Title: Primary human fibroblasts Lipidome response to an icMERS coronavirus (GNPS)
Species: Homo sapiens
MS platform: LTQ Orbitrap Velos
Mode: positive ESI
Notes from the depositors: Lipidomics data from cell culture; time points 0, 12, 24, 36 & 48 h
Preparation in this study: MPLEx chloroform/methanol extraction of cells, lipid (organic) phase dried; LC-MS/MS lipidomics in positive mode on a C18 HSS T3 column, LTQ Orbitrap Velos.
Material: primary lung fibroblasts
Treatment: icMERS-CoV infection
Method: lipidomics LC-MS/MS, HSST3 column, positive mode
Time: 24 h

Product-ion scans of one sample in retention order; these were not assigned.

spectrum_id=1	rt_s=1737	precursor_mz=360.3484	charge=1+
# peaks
  Mz 97.0648 Int 14
  Mz 97.1012 Int 5
  Mz 109.1008 Int 6
  Mz 112.0652 Int 4
  Mz 115.0756 Int 19
  Mz 148.0586 Int 4
  Mz 163.0760 Int 5
  Mz 191.1064 Int 100
  Mz 192.1098 Int 51
  Mz 304.0805 Int 16
  Mz 342.2785 Int 68
  Mz 355.9490 Int 4
$$$$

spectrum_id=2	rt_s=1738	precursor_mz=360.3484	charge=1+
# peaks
  Mz 85.0798 Int 19
  Mz 97.0953 Int 10
  Mz 99.0903 Int 8
  Mz 115.0485 Int 86
  Mz 151.1563 Int 6
  Mz 191.2138 Int 9
  Mz 263.0836 Int 12
  Mz 304.1316 Int 5
  Mz 305.1362 Int 100
  Mz 307.1850 Int 15
  Mz 319.2289 Int 11
  Mz 325.3427 Int 7
  Mz 342.3184 Int 30
  Mz 343.3557 Int 37
$$$$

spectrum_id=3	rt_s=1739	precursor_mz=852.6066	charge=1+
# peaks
  Mz 199.1442 Int 64
  Mz 227.1627 Int 100
  Mz 227.9673 Int 4
  Mz 331.2617 Int 3
  Mz 359.3512 Int 3
  Mz 459.3737 Int 4
  Mz 487.4592 Int 7
  Mz 503.4718 Int 3
  Mz 531.4974 Int 3
  Mz 667.7386 Int 2
  Mz 765.6130 Int 10
  Mz 767.5292 Int 4
  Mz 834.4834 Int 9
  Mz 835.7107 Int 43
$$$$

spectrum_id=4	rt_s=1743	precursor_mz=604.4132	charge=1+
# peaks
  Mz 132.0689 Int 100
  Mz 227.2115 Int 98
  Mz 228.1589 Int 32
  Mz 441.5065 Int 13
  Mz 472.1807 Int 11
  Mz 491.5662 Int 27
  Mz 492.5366 Int 24
  Mz 519.0324 Int 19
  Mz 531.5165 Int 10
  Mz 544.6379 Int 19
  Mz 545.7678 Int 12
  Mz 546.5433 Int 12
  Mz 586.5036 Int 61
  Mz 587.5754 Int 52
$$$$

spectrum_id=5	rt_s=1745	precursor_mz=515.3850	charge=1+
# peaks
  Mz 137.1151 Int 6
  Mz 329.2582 Int 11
  Mz 375.3896 Int 9
  Mz 399.2653 Int 6
  Mz 403.3431 Int 11
  Mz 441.4390 Int 17
  Mz 455.3332 Int 21
  Mz 457.4888 Int 9
  Mz 459.4083 Int 36
  Mz 469.4477 Int 7
  Mz 473.4595 Int 10
  Mz 480.4095 Int 6
  Mz 497.4278 Int 100
  Mz 498.4240 Int 39
$$$$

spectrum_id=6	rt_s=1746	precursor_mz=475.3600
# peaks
  Mz 195.1378 Int 5
  Mz 196.1411 Int 4
  Mz 361.1559 Int 3
  Mz 362.1596 Int 17
  Mz 363.1624 Int 27
  Mz 418.2221 Int 31
  Mz 419.2254 Int 100
  Mz 475.3645 Int 5
$$$$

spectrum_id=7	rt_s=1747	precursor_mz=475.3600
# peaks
  Mz 417.3560 Int 4
  Mz 418.2589 Int 28
  Mz 419.2592 Int 74
  Mz 458.3586 Int 100
$$$$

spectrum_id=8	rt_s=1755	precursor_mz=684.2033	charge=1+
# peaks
  Mz 149.0448 Int 42
  Mz 167.0553 Int 14
  Mz 221.0841 Int 38
  Mz 225.0428 Int 43
  Mz 239.0948 Int 21
  Mz 281.0508 Int 13
  Mz 285.0096 Int 35
  Mz 299.0618 Int 18
  Mz 341.0177 Int 44
  Mz 355.0698 Int 34
  Mz 359.0286 Int 100
  Mz 400.9854 Int 11
  Mz 418.9968 Int 9
  Mz 429.0889 Int 6
$$$$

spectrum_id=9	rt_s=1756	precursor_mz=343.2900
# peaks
  Mz 123.0414 Int 4
  Mz 135.0796 Int 4
  Mz 149.0596 Int 7
  Mz 203.1423 Int 3
  Mz 211.0929 Int 4
  Mz 217.1576 Int 4
  Mz 255.1185 Int 4
  Mz 282.3150 Int 7
  Mz 283.3186 Int 47
  Mz 287.1975 Int 4
  Mz 299.3128 Int 5
  Mz 301.3306 Int 5
  Mz 325.2559 Int 4
  Mz 325.3290 Int 100
$$$$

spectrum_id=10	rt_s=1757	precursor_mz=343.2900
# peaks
  Mz 101.0897 Int 5
  Mz 119.0381 Int 16
  Mz 217.2128 Int 4
  Mz 231.1080 Int 45
  Mz 243.2076 Int 4
  Mz 255.1868 Int 5
  Mz 283.3294 Int 9
  Mz 287.2516 Int 12
  Mz 299.3073 Int 4
  Mz 307.3137 Int 5
  Mz 311.3418 Int 3
  Mz 324.3964 Int 6
  Mz 325.3267 Int 100
  Mz 326.2310 Int 10
$$$$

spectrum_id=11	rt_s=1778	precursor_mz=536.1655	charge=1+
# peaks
  Mz 149.0449 Int 53
  Mz 167.0554 Int 16
  Mz 221.0842 Int 11
  Mz 223.0634 Int 11
  Mz 225.0430 Int 4
  Mz 239.0947 Int 7
  Mz 281.0512 Int 58
  Mz 299.0618 Int 100
  Mz 326.9655 Int 5
  Mz 341.0176 Int 8
  Mz 344.9764 Int 23
  Mz 355.0698 Int 3
  Mz 359.0287 Int 16
  Mz 415.0366 Int 40
$$$$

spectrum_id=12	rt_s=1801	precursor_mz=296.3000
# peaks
  Mz 83.0928 Int 28
  Mz 97.1341 Int 60
  Mz 111.1025 Int 58
  Mz 125.0967 Int 54
  Mz 139.0789 Int 26
  Mz 142.0217 Int 24
  Mz 153.1759 Int 11
  Mz 156.1262 Int 27
  Mz 184.2310 Int 99
  Mz 198.2322 Int 80
  Mz 212.2488 Int 100
  Mz 254.2748 Int 18
  Mz 278.3144 Int 81
  Mz 279.3216 Int 38
$$$$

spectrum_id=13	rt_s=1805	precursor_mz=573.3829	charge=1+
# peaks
  Mz 123.0415 Int 33
  Mz 160.0891 Int 32
  Mz 202.1227 Int 74
  Mz 203.1273 Int 36
  Mz 204.1019 Int 68
  Mz 205.1045 Int 75
  Mz 220.1334 Int 69
  Mz 221.1367 Int 49
  Mz 319.0148 Int 27
  Mz 401.2108 Int 30
  Mz 461.3477 Int 100
  Mz 542.7142 Int 26
  Mz 558.4573 Int 29
  Mz 573.3805 Int 33
$$$$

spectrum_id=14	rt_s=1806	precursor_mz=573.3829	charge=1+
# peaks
  Mz 202.1597 Int 23
  Mz 203.0755 Int 25
  Mz 393.3153 Int 11
  Mz 419.3793 Int 13
  Mz 443.3688 Int 12
  Mz 461.3612 Int 45
  Mz 485.4389 Int 16
  Mz 513.3897 Int 24
  Mz 515.4945 Int 14
  Mz 538.5553 Int 12
  Mz 554.6422 Int 20
  Mz 555.4432 Int 100
  Mz 556.4169 Int 29
  Mz 564.5606 Int 20
$$$$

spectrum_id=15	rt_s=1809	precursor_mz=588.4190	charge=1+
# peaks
  Mz 132.1006 Int 56
  Mz 227.2773 Int 10
  Mz 476.4373 Int 9
  Mz 503.1759 Int 17
  Mz 514.3268 Int 8
  Mz 515.4420 Int 10
  Mz 528.3280 Int 19
  Mz 529.4343 Int 9
  Mz 530.4993 Int 27
  Mz 544.5773 Int 8
  Mz 553.4182 Int 17
  Mz 569.7176 Int 12
  Mz 570.4477 Int 100
  Mz 571.4792 Int 60
$$$$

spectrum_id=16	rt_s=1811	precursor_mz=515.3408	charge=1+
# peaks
  Mz 347.1395 Int 4
  Mz 385.1941 Int 4
  Mz 403.2036 Int 21
  Mz 441.2558 Int 34
  Mz 459.2660 Int 100
  Mz 497.3155 Int 3
$$$$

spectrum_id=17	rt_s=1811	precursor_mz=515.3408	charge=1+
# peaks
  Mz 441.2773 Int 19
  Mz 459.3035 Int 100
  Mz 497.3281 Int 11
$$$$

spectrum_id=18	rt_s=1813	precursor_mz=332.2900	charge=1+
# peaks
  Mz 136.0982 Int 8
  Mz 164.1574 Int 9
  Mz 178.2167 Int 9
  Mz 191.1753 Int 12
  Mz 208.1136 Int 7
  Mz 239.1793 Int 7
  Mz 245.2333 Int 11
  Mz 247.1851 Int 8
  Mz 255.2577 Int 17
  Mz 274.3301 Int 10
  Mz 290.2598 Int 57
  Mz 297.2706 Int 37
  Mz 314.3104 Int 95
  Mz 315.1407 Int 100
$$$$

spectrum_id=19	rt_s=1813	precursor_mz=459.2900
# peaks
  Mz 328.3590 Int 2
  Mz 347.1631 Int 3
  Mz 402.2278 Int 31
  Mz 403.2318 Int 100
  Mz 441.2567 Int 2
$$$$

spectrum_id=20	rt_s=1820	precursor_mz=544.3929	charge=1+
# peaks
  Mz 227.2335 Int 21
  Mz 355.3362 Int 36
  Mz 383.3156 Int 50
  Mz 457.3309 Int 55
  Mz 459.3328 Int 21
  Mz 486.4164 Int 40
  Mz 487.4133 Int 19
  Mz 488.4661 Int 63
  Mz 509.3998 Int 43
  Mz 512.5767 Int 19
  Mz 525.7890 Int 45
  Mz 526.5286 Int 98
  Mz 527.3499 Int 100
  Mz 536.1168 Int 21
$$$$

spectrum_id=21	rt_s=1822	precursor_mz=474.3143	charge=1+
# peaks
  Mz 325.3049 Int 21
  Mz 362.2329 Int 8
  Mz 401.3318 Int 2
  Mz 417.4352 Int 6
  Mz 418.2741 Int 100
  Mz 418.8835 Int 3
  Mz 455.4413 Int 2
  Mz 456.4960 Int 7
  Mz 457.3571 Int 76
$$$$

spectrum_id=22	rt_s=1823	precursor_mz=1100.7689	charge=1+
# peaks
  Mz 227.1498 Int 100
  Mz 271.2159 Int 4
  Mz 359.3115 Int 11
  Mz 469.3889 Int 3
  Mz 487.4140 Int 5
  Mz 531.2941 Int 4
  Mz 575.3160 Int 4
  Mz 601.5626 Int 3
  Mz 619.5316 Int 4
  Mz 645.6816 Int 4
  Mz 857.6945 Int 7
  Mz 901.7461 Int 6
  Mz 1082.8502 Int 7
  Mz 1083.8442 Int 32
$$$$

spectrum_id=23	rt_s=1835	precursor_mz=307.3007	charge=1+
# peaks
  Mz 109.1393 Int 3
  Mz 123.1611 Int 6
  Mz 125.1066 Int 4
  Mz 151.1552 Int 4
  Mz 163.1683 Int 5
  Mz 167.1905 Int 4
  Mz 177.2090 Int 5
  Mz 205.2629 Int 11
  Mz 219.1857 Int 5
  Mz 223.2162 Int 4
  Mz 237.2527 Int 3
  Mz 249.2829 Int 3
  Mz 251.2264 Int 7
  Mz 289.2647 Int 100
$$$$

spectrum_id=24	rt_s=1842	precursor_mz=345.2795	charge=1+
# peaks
  Mz 149.0862 Int 11
  Mz 187.1616 Int 11
  Mz 191.1472 Int 12
  Mz 201.0936 Int 39
  Mz 205.2147 Int 11
  Mz 217.1808 Int 15
  Mz 219.1530 Int 12
  Mz 233.1367 Int 9
  Mz 243.1747 Int 77
  Mz 261.1793 Int 14
  Mz 271.1859 Int 12
  Mz 327.2433 Int 50
  Mz 328.2662 Int 9
  Mz 345.2844 Int 100
$$$$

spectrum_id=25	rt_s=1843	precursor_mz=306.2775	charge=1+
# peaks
  Mz 109.0870 Int 3
  Mz 134.8620 Int 3
  Mz 168.1858 Int 5
  Mz 222.2274 Int 3
  Mz 243.1093 Int 4
  Mz 246.1485 Int 4
  Mz 250.1364 Int 3
  Mz 253.1137 Int 4
  Mz 260.3065 Int 9
  Mz 277.3201 Int 4
  Mz 288.1010 Int 45
  Mz 289.2811 Int 15
  Mz 301.3718 Int 4
  Mz 306.2819 Int 100
$$$$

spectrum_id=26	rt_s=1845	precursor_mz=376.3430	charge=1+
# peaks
  Mz 155.1849 Int 7
  Mz 156.8426 Int 6
  Mz 192.2467 Int 5
  Mz 195.1134 Int 6
  Mz 246.2201 Int 8
  Mz 250.2917 Int 5
  Mz 251.1918 Int 7
  Mz 277.3243 Int 4
  Mz 299.1908 Int 7
  Mz 302.2963 Int 10
  Mz 316.3250 Int 9
  Mz 341.3037 Int 20
  Mz 358.3166 Int 74
  Mz 359.3275 Int 100
$$$$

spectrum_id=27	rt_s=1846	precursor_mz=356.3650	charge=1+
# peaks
  Mz 95.0857 Int 3
  Mz 97.1015 Int 4
  Mz 100.0757 Int 6
  Mz 109.1012 Int 4
  Mz 268.3002 Int 3
  Mz 282.3162 Int 10
  Mz 285.0104 Int 5
  Mz 286.0092 Int 10
  Mz 295.2998 Int 89
  Mz 296.3312 Int 12
  Mz 300.1678 Int 4
  Mz 310.3135 Int 4
  Mz 310.3468 Int 10
  Mz 338.3419 Int 100
$$$$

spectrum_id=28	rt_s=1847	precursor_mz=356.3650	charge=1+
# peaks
  Mz 267.1874 Int 4
  Mz 268.1255 Int 3
  Mz 295.2826 Int 34
  Mz 296.2321 Int 6
  Mz 300.2106 Int 4
  Mz 310.3564 Int 8
  Mz 311.2921 Int 3
  Mz 328.3798 Int 3
  Mz 338.3483 Int 100
  Mz 339.3203 Int 13
$$$$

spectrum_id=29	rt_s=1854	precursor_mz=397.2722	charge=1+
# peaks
  Mz 109.1105 Int 25
  Mz 123.1126 Int 20
  Mz 151.1326 Int 29
  Mz 193.2067 Int 20
  Mz 194.2377 Int 20
  Mz 323.3133 Int 48
  Mz 337.3834 Int 25
  Mz 338.2480 Int 24
  Mz 355.3762 Int 19
  Mz 360.4420 Int 36
  Mz 361.4070 Int 20
  Mz 368.4262 Int 27
  Mz 378.3933 Int 71
  Mz 379.3484 Int 100
$$$$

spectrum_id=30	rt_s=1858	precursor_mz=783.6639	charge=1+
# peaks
  Mz 125.0004 Int 2
  Mz 146.9818 Int 36
  Mz 184.0733 Int 100
  Mz 185.0770 Int 15
  Mz 207.9970 Int 3
  Mz 211.2600 Int 2
  Mz 306.1556 Int 2
  Mz 315.0723 Int 3
  Mz 427.4725 Int 2
  Mz 578.5213 Int 14
  Mz 600.5044 Int 22
  Mz 638.2314 Int 2
  Mz 724.4989 Int 10
$$$$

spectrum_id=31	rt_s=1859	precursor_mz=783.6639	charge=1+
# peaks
  Mz 184.1557 Int 12
  Mz 499.3977 Int 7
  Mz 598.6272 Int 7
  Mz 600.6307 Int 14
  Mz 670.7168 Int 6
  Mz 686.7072 Int 16
  Mz 709.2892 Int 11
  Mz 723.5985 Int 29
  Mz 724.5709 Int 100
  Mz 725.5962 Int 41
  Mz 747.5020 Int 17
  Mz 751.4452 Int 7
  Mz 765.6168 Int 45
  Mz 766.5917 Int 17
$$$$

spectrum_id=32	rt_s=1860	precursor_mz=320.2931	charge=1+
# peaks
  Mz 123.1106 Int 1
  Mz 135.0190 Int 2
  Mz 137.0885 Int 3
  Mz 139.1070 Int 1
  Mz 192.2343 Int 2
  Mz 207.2270 Int 2
  Mz 221.2274 Int 2
  Mz 235.2786 Int 1
  Mz 277.3353 Int 1
  Mz 285.2916 Int 2
  Mz 301.3159 Int 3
  Mz 302.1897 Int 15
  Mz 303.1846 Int 12
  Mz 320.2937 Int 100
$$$$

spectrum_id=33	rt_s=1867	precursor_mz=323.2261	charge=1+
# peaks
  Mz 109.0801 Int 10
  Mz 111.0583 Int 8
  Mz 123.1174 Int 11
  Mz 125.1239 Int 8
  Mz 137.1740 Int 8
  Mz 155.1867 Int 8
  Mz 239.2590 Int 11
  Mz 249.2628 Int 9
  Mz 263.3031 Int 8
  Mz 267.3283 Int 8
  Mz 277.2914 Int 12
  Mz 287.3067 Int 13
  Mz 305.3072 Int 100
  Mz 306.2833 Int 11
$$$$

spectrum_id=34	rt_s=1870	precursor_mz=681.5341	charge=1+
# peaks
  Mz 323.3029 Int 100
  Mz 324.2516 Int 5
  Mz 379.3467 Int 3
  Mz 397.3285 Int 55
  Mz 651.7051 Int 2
  Mz 663.6127 Int 14
  Mz 664.6185 Int 2
$$$$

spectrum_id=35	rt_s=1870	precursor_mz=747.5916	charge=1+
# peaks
  Mz 124.9374 Int 2
  Mz 142.9480 Int 1
  Mz 157.0668 Int 1
  Mz 184.0732 Int 10
  Mz 185.0775 Int 1
  Mz 406.2958 Int 1
  Mz 407.2937 Int 3
  Mz 441.3412 Int 1
  Mz 463.2194 Int 5
  Mz 463.3173 Int 1
  Mz 465.2359 Int 2
  Mz 480.3335 Int 1
  Mz 481.3307 Int 7
  Mz 747.5909 Int 100
$$$$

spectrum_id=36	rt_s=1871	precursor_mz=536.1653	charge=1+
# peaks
  Mz 149.0450 Int 50
  Mz 167.0556 Int 15
  Mz 221.0844 Int 10
  Mz 223.0637 Int 10
  Mz 225.0430 Int 4
  Mz 239.0952 Int 7
  Mz 281.0515 Int 56
  Mz 299.0621 Int 100
  Mz 326.9658 Int 5
  Mz 341.0182 Int 8
  Mz 344.9766 Int 20
  Mz 359.0290 Int 17
  Mz 415.0370 Int 45
  Mz 503.1068 Int 3
$$$$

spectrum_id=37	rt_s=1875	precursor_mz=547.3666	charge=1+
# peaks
  Mz 95.0860 Int 88
  Mz 106.8949 Int 51
  Mz 109.1013 Int 52
  Mz 123.0416 Int 62
  Mz 123.0797 Int 77
  Mz 123.1173 Int 75
  Mz 133.0866 Int 94
  Mz 135.1155 Int 45
  Mz 280.8863 Int 41
  Mz 487.4146 Int 100
  Mz 488.2802 Int 62
  Mz 489.4233 Int 58
  Mz 514.6196 Int 44
  Mz 529.4869 Int 46
$$$$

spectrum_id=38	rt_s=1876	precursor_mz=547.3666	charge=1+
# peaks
  Mz 397.3481 Int 6
  Mz 417.2516 Int 7
  Mz 435.4066 Int 6
  Mz 459.3822 Int 6
  Mz 473.3747 Int 9
  Mz 487.3960 Int 14
  Mz 489.4346 Int 18
  Mz 501.4577 Int 6
  Mz 511.3393 Int 7
  Mz 513.4476 Int 5
  Mz 515.5462 Int 12
  Mz 528.4278 Int 16
  Mz 529.4673 Int 100
  Mz 530.4794 Int 34
$$$$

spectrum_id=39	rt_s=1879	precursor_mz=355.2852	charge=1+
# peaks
  Mz 95.0857 Int 3
  Mz 109.1014 Int 4
  Mz 123.1171 Int 2
  Mz 149.0598 Int 15
  Mz 177.0910 Int 35
  Mz 233.1537 Int 82
  Mz 243.1010 Int 5
  Mz 285.0097 Int 16
  Mz 299.1643 Int 100
  Mz 324.3264 Int 4
$$$$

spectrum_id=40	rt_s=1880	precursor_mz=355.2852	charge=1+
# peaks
  Mz 113.0883 Int 11
  Mz 130.9581 Int 28
  Mz 233.1522 Int 32
  Mz 243.1065 Int 100
  Mz 267.0478 Int 19
  Mz 295.2159 Int 19
  Mz 296.3702 Int 11
  Mz 297.2404 Int 10
  Mz 299.1695 Int 93
  Mz 310.2324 Int 10
  Mz 313.2506 Int 10
  Mz 336.3541 Int 15
  Mz 337.3428 Int 76
  Mz 338.3292 Int 9
$$$$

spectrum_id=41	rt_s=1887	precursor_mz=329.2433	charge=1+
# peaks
  Mz 181.1623 Int 11
  Mz 197.2114 Int 15
  Mz 203.1646 Int 16
  Mz 217.2216 Int 12
  Mz 251.0338 Int 28
  Mz 253.1055 Int 68
  Mz 255.2103 Int 20
  Mz 259.3157 Int 20
  Mz 269.2354 Int 30
  Mz 273.1657 Int 40
  Mz 283.3121 Int 13
  Mz 301.3615 Int 13
  Mz 311.2115 Int 100
  Mz 312.2953 Int 14
$$$$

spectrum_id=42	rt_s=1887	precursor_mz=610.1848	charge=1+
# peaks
  Mz 149.0450 Int 45
  Mz 167.0555 Int 15
  Mz 221.0844 Int 51
  Mz 225.0428 Int 8
  Mz 239.0950 Int 34
  Mz 266.9994 Int 10
  Mz 281.0513 Int 27
  Mz 285.0098 Int 100
  Mz 299.0620 Int 50
  Mz 344.9764 Int 17
  Mz 355.0702 Int 99
  Mz 400.9851 Int 26
  Mz 415.0367 Int 9
  Mz 418.9956 Int 18
$$$$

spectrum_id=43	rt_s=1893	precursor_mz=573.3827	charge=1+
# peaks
  Mz 255.1621 Int 9
  Mz 271.3239 Int 10
  Mz 443.2393 Int 9
  Mz 485.3274 Int 11
  Mz 488.2883 Int 10
  Mz 497.3839 Int 11
  Mz 499.3543 Int 10
  Mz 513.3911 Int 12
  Mz 515.5261 Int 21
  Mz 516.9543 Int 12
  Mz 541.4246 Int 14
  Mz 554.5608 Int 22
  Mz 555.4337 Int 100
  Mz 556.5157 Int 22
$$$$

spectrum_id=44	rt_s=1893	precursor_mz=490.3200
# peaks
  Mz 234.1567 Int 4
  Mz 251.1645 Int 2
  Mz 252.1681 Int 3
  Mz 321.1248 Int 7
  Mz 322.1288 Int 8
  Mz 377.1883 Int 39
  Mz 378.1914 Int 100
  Mz 433.2502 Int 7
  Mz 434.2542 Int 49
  Mz 490.3160 Int 12
$$$$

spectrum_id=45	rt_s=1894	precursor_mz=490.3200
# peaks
  Mz 377.3405 Int 3
  Mz 378.2620 Int 8
  Mz 433.3649 Int 23
  Mz 434.3205 Int 100
  Mz 434.9502 Int 5
  Mz 472.5108 Int 4
  Mz 473.4194 Int 27
$$$$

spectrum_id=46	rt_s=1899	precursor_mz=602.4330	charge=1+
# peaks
  Mz 270.3387 Int 24
  Mz 490.5527 Int 8
  Mz 508.4860 Int 9
  Mz 514.4560 Int 7
  Mz 515.4048 Int 96
  Mz 517.0419 Int 13
  Mz 544.5093 Int 11
  Mz 546.4269 Int 10
  Mz 566.6071 Int 8
  Mz 567.6017 Int 13
  Mz 570.4777 Int 9
  Mz 584.4449 Int 92
  Mz 585.5622 Int 100
  Mz 593.8139 Int 12
$$$$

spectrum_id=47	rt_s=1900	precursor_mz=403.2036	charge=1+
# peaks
  Mz 286.2789 Int 9
  Mz 291.0892 Int 4
  Mz 329.1149 Int 7
  Mz 347.1498 Int 100
  Mz 348.0498 Int 3
  Mz 366.3572 Int 3
  Mz 367.3205 Int 2
  Mz 384.4136 Int 7
  Mz 385.3163 Int 16
  Mz 386.2861 Int 2
$$$$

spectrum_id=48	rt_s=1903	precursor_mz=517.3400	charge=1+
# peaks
  Mz 197.0361 Int 3
  Mz 198.0395 Int 2
  Mz 227.2006 Int 9
  Mz 291.0783 Int 5
  Mz 292.0817 Int 12
  Mz 293.0836 Int 8
  Mz 347.1409 Int 13
  Mz 348.1442 Int 46
  Mz 349.1467 Int 46
  Mz 403.2033 Int 10
  Mz 404.2070 Int 59
  Mz 405.2097 Int 100
  Mz 460.2697 Int 3
  Mz 461.2726 Int 12
$$$$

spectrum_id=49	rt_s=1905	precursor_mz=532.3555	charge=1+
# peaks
  Mz 445.5340 Int 10
  Mz 447.3238 Int 14
  Mz 472.4808 Int 52
  Mz 473.3568 Int 19
  Mz 474.4110 Int 11
  Mz 475.4336 Int 22
  Mz 476.3589 Int 100
  Mz 486.5428 Int 9
  Mz 489.4335 Int 10
  Mz 496.4075 Int 12
  Mz 497.4566 Int 21
  Mz 502.4925 Int 9
  Mz 514.3394 Int 89
  Mz 515.3447 Int 83
$$$$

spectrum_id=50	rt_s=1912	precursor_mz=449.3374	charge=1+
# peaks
  Mz 165.1180 Int 4
  Mz 323.3456 Int 4
  Mz 375.3369 Int 4
  Mz 389.3109 Int 17
  Mz 391.4184 Int 26
  Mz 393.3560 Int 6
  Mz 403.4354 Int 5
  Mz 407.3680 Int 5
  Mz 413.3777 Int 10
  Mz 421.4585 Int 6
  Mz 431.3900 Int 100
  Mz 432.3373 Int 12
  Mz 433.2002 Int 6
  Mz 440.3326 Int 4
$$$$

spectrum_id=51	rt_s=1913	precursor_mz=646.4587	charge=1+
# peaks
  Mz 358.2968 Int 9
  Mz 364.3100 Int 8
  Mz 377.4235 Int 9
  Mz 461.2993 Int 11
  Mz 503.2931 Int 7
  Mz 534.5868 Int 8
  Mz 561.7169 Int 15
  Mz 586.6031 Int 20
  Mz 588.4797 Int 29
  Mz 603.4323 Int 9
  Mz 611.4706 Int 7
  Mz 614.7189 Int 9
  Mz 628.5701 Int 66
  Mz 629.5955 Int 100
$$$$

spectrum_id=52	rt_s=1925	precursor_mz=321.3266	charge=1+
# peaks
  Mz 109.0951 Int 12
  Mz 123.1263 Int 5
  Mz 149.1314 Int 5
  Mz 163.1657 Int 7
  Mz 165.2154 Int 6
  Mz 177.1434 Int 13
  Mz 211.1426 Int 5
  Mz 223.2521 Int 4
  Mz 237.2498 Int 5
  Mz 247.2484 Int 7
  Mz 265.3200 Int 8
  Mz 277.2774 Int 6
  Mz 303.3153 Int 100
  Mz 304.1472 Int 6
$$$$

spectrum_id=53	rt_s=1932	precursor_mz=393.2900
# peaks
  Mz 113.0592 Int 22
  Mz 114.1006 Int 14
  Mz 148.9778 Int 45
  Mz 150.0095 Int 39
  Mz 151.0188 Int 31
  Mz 263.2367 Int 11
  Mz 279.1964 Int 14
  Mz 280.1440 Int 51
  Mz 281.1256 Int 81
  Mz 335.3246 Int 54
  Mz 351.4277 Int 10
  Mz 357.4118 Int 11
  Mz 375.3600 Int 100
  Mz 376.3345 Int 20
$$$$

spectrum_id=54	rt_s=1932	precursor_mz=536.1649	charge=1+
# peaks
  Mz 104.1073 Int 5
  Mz 149.0450 Int 49
  Mz 167.0556 Int 16
  Mz 221.0844 Int 11
  Mz 223.0638 Int 9
  Mz 225.0430 Int 4
  Mz 239.0949 Int 7
  Mz 281.0515 Int 57
  Mz 299.0621 Int 100
  Mz 326.9655 Int 5
  Mz 341.0181 Int 8
  Mz 344.9766 Int 21
  Mz 359.0291 Int 16
  Mz 415.0369 Int 44
$$$$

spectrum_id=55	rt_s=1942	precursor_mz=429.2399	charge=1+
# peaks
  Mz 209.0376 Int 9
  Mz 247.2986 Int 2
  Mz 318.9851 Int 68
  Mz 319.9342 Int 4
  Mz 331.2745 Int 4
  Mz 341.0925 Int 100
  Mz 355.2817 Int 3
  Mz 359.0152 Int 4
  Mz 369.3910 Int 7
  Mz 371.2973 Int 4
  Mz 373.3459 Int 5
  Mz 383.3080 Int 3
  Mz 411.3851 Int 26
  Mz 412.3948 Int 4
$$$$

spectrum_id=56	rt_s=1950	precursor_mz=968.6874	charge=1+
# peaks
  Mz 227.1693 Int 100
  Mz 271.1974 Int 2
  Mz 359.2130 Int 3
  Mz 487.4261 Int 4
  Mz 531.4395 Int 3
  Mz 594.2476 Int 12
  Mz 951.5703 Int 18
$$$$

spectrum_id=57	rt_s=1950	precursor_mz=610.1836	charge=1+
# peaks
  Mz 149.0449 Int 20
  Mz 167.0555 Int 7
  Mz 221.0844 Int 28
  Mz 225.0429 Int 4
  Mz 239.0948 Int 18
  Mz 266.9991 Int 4
  Mz 281.0512 Int 14
  Mz 285.0098 Int 38
  Mz 299.0620 Int 25
  Mz 344.9765 Int 6
  Mz 355.0702 Int 100
  Mz 400.9851 Int 12
  Mz 415.0367 Int 10
  Mz 418.9958 Int 9
$$$$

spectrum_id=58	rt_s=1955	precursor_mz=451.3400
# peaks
  Mz 151.0256 Int 5
  Mz 169.2049 Int 3
  Mz 329.2338 Int 4
  Mz 351.3601 Int 3
  Mz 363.3109 Int 5
  Mz 377.4418 Int 4
  Mz 391.2816 Int 16
  Mz 392.4035 Int 10
  Mz 393.3395 Int 3
  Mz 395.2431 Int 4
  Mz 405.3412 Int 4
  Mz 415.3112 Int 7
  Mz 433.3751 Int 100
  Mz 434.3525 Int 6
$$$$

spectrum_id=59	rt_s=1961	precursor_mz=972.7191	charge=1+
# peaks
  Mz 227.1449 Int 100
  Mz 228.0577 Int 5
  Mz 255.1982 Int 2
  Mz 271.1035 Int 5
  Mz 359.3265 Int 8
  Mz 954.7579 Int 4
  Mz 955.8414 Int 11
$$$$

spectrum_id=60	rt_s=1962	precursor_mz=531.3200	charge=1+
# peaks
  Mz 208.1444 Int 4
  Mz 209.1283 Int 16
  Mz 218.1286 Int 4
  Mz 292.2021 Int 100
  Mz 293.2054 Int 18
  Mz 307.1090 Int 8
  Mz 363.1682 Int 11
  Mz 419.1984 Int 10
  Mz 446.3741 Int 6
  Mz 447.3546 Int 4
  Mz 456.3585 Int 12
  Mz 457.3625 Int 4
  Mz 512.4205 Int 23
  Mz 513.4236 Int 10
$$$$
